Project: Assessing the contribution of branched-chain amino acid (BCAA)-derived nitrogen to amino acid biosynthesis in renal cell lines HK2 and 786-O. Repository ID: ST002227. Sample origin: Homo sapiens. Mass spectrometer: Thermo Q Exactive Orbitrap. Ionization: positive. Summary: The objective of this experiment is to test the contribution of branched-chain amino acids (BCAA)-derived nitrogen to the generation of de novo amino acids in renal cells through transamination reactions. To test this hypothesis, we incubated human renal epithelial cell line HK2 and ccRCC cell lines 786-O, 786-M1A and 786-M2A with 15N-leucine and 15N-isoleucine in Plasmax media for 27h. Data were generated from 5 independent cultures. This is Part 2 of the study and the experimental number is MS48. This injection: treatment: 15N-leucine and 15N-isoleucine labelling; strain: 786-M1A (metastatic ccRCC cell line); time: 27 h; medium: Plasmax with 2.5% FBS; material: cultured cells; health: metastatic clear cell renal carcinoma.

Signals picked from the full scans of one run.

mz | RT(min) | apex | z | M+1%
251.184 | 10.34 | 3.6e5 | - | -
174.991 | 10.34 | 2.1e5 | - | -
611.182 | 10.34 | 1.3e5 | - | -
173.092 | 10.34 | 1.1e5 | - | -
112.112 | 10.34 | 1.1e5 | - | -
306.253 | 10.34 | 1.0e5 | - | -
172.132 | 10.34 | 1.0e5 | - | -
148.096 | 10.34 | 1.0e5 | - | -
128.107 | 10.34 | 9.9e4 | - | -
174.112 | 10.34 | 9.5e4 | - | -
376.268 | 10.34 | 8.2e4 | - | -
215.023 | 10.34 | 8.2e4 | - | -
191.127 | 10.34 | 8.2e4 | - | -
98.984 | 10.36 | 6.9e5 | - | -
149.023 | 10.36 | 5.7e5 | - | -
220.081 | 10.36 | 4.1e5 | - | -
103.955 | 10.36 | 3.2e5 | - | -
246.180 | 10.36 | 2.4e5 | - | -
128.070 | 10.36 | 2.1e5 | - | -
107.070 | 10.36 | 2.0e5 | - | -
298.096 | 10.36 | 2.0e5 | - | -
400.243 | 10.36 | 2.0e5 | - | -
122.081 | 10.36 | 1.7e5 | - | -
139.050 | 10.36 | 1.4e5 | - | -
333.568 | 10.36 | 1.4e5 | - | -
188.127 | 10.36 | 1.3e5 | - | -
228.122 | 10.36 | 9.7e4 | - | -
143.081 | 10.36 | 9.3e4 | - | -
233.149 | 10.36 | 8.6e4 | - | -
131.162 | 10.36 | 8.3e4 | - | -
112.050 | 10.36 | 8.2e4 | - | -
261.120 | 10.38 | 5.3e5 | - | -
491.178 | 10.38 | 3.0e5 | - | -
237.910 | 10.38 | 2.8e5 | - | -
374.035 | 10.38 | 2.8e5 | - | -
105.953 | 10.38 | 2.1e5 | - | -
193.094 | 10.38 | 2.1e5 | - | -
296.065 | 10.38 | 2.1e5 | - | -
365.104 | 10.38 | 1.8e5 | - | -
240.170 | 10.38 | 1.6e5 | - | -
